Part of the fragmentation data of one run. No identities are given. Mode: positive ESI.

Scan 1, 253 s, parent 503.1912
105.0270/31; 149.0568/1000; 150.0599/107; 193.0835/180; 199.1684/30; 293.1033/72; 337.1273/84; 338.1310/28; 501.2810/25

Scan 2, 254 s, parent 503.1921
105.0279/72; 149.0573/1000; 150.0600/88; 193.0843/231; 199.1689/45; 293.1021/95; 337.1265/137; 338.1288/28; 501.2782/44; 501.3209/54

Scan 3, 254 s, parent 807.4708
133.0834/31; 199.1669/31; 227.1996/96; 495.2580/29; 804.4767/64; 804.7116/48; 804.9750/34; 805.2172/39; 805.4734/64; 807.4728/1000

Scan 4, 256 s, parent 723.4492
89.0545/10; 133.0828/22; 144.0745/15; 227.1987/50; 228.1999/18; 337.1043/13; 720.4252/14; 721.4176/77; 721.9105/36; 723.4499/1000

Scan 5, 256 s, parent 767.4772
89.0548/9; 133.0821/13; 227.2024/47; 228.2066/8; 337.1049/9; 757.4532/19; 764.4604/23; 765.4396/56; 765.9437/21; 767.4761/1000

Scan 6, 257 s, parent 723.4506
89.0556/5; 133.0850/9; 177.1113/8; 227.1998/71; 713.9404/6; 714.4335/5; 720.4207/9; 721.4144/48; 721.9222/16; 723.4498/1000

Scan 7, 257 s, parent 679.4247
133.0825/37; 177.1064/15; 227.1992/69; 337.1035/43; 338.1083/17; 365.1367/84; 366.1379/20; 677.3917/36; 677.8994/34; 679.4234/1000

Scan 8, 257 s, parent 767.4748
133.0829/22; 177.1132/8; 221.1398/12; 227.1998/57; 228.2009/7; 757.4598/15; 764.4236/9; 765.4330/50; 765.9478/43; 767.4753/1000

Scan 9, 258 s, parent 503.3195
117.0873/14; 133.0814/12; 163.0733/44; 167.1015/15; 210.1181/9; 227.2020/21; 345.2016/21; 348.2032/14; 501.2927/47; 503.3198/1000

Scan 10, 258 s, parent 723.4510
89.0565/25; 133.0835/17; 177.1110/21; 227.1998/122; 228.2015/31; 481.2646/13; 713.4302/23; 721.4153/63; 721.9211/49; 723.4491/1000

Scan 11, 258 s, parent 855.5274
133.0822/30; 227.1993/47; 228.2091/17; 702.4011/11; 703.9135/10; 846.0098/9; 851.4587/16; 853.4905/47; 853.9944/22; 855.5274/1000

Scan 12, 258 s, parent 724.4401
89.0564/40; 133.0820/73; 221.1343/30; 227.1991/322; 228.1998/25; 713.9294/27; 721.4127/103; 721.9227/64; 722.4140/73; 724.4408/1000

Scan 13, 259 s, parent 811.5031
89.0546/11; 133.0823/32; 177.1113/21; 227.1996/86; 228.2039/23; 807.4493/13; 808.4583/10; 809.4630/36; 809.9901/38; 811.5020/1000

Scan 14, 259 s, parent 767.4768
89.0552/11; 133.0846/28; 177.1104/19; 227.1995/116; 228.2051/13; 757.4579/17; 757.9598/10; 765.4378/70; 765.9467/38; 767.4761/1000

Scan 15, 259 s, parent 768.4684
133.0821/35; 227.2014/244; 228.2006/43; 282.2791/37; 757.4581/27; 765.4354/143; 765.9404/76; 766.4439/68; 766.9518/25; 768.4686/1000

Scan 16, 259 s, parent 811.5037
89.0545/16; 133.0812/22; 177.1079/9; 227.1994/90; 228.2026/17; 282.2719/8; 808.4379/10; 809.4615/49; 809.9684/49; 811.5022/1000

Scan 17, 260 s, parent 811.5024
133.0836/26; 177.1106/13; 221.1393/8; 227.1996/102; 228.2022/19; 611.3167/8; 801.4822/9; 809.4592/56; 809.9642/30; 811.5032/1000

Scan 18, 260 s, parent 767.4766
89.0569/11; 133.0829/27; 177.1102/20; 227.1999/150; 228.2044/12; 735.4321/8; 757.4550/15; 765.4351/73; 765.9532/32; 767.4766/1000

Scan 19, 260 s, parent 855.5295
133.0826/21; 177.1109/16; 227.1998/52; 228.2003/26; 851.5642/8; 852.4550/14; 853.4487/10; 853.4891/8; 854.0002/34; 855.5278/1000

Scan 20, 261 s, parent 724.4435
89.0556/33; 133.0839/91; 227.2005/350; 228.2025/100; 713.4402/36; 721.4146/110; 721.9165/76; 722.4352/79; 722.9407/37; 724.4431/1000

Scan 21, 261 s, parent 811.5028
133.0815/14; 227.1986/53; 228.2064/11; 282.2828/10; 507.2749/9; 808.5001/7; 809.4566/27; 809.9016/10; 809.9891/38; 811.5009/1000

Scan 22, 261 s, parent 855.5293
177.1094/10; 227.1986/52; 228.2035/16; 680.3969/8; 696.3674/10; 851.5027/10; 853.4969/21; 853.5588/8; 853.9816/11; 855.5283/1000

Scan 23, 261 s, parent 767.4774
133.0830/14; 177.1111/14; 227.2000/131; 228.2070/20; 331.1749/9; 419.2326/9; 765.3760/12; 765.4392/90; 765.9449/41; 767.4757/1000

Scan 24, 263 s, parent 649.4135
133.0857/23; 227.2006/29; 335.2184/19; 337.1042/700; 338.1074/146; 339.1110/15; 345.1859/29; 646.4263/15; 647.3937/33; 649.4120/1000

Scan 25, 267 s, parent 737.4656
537.2896/6; 737.4651/1000

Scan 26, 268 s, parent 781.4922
227.1995/7; 777.5377/7; 779.5196/7; 781.4912/1000

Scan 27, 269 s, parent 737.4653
737.4659/1000

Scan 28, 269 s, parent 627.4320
89.0550/67; 101.0566/24; 133.0827/153; 145.0833/84; 177.1100/45; 189.1112/45; 227.1997/1000; 228.2033/154; 624.0338/21; 627.4322/209

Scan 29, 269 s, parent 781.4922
133.0826/8; 227.2010/9; 777.5372/6; 781.4913/1000

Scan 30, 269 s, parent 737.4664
227.1988/6; 737.4656/1000

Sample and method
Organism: Homo sapiens
Mass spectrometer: maXis
Material: skin
Clinical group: healthy
Project: DrugMetabolism
Keywords: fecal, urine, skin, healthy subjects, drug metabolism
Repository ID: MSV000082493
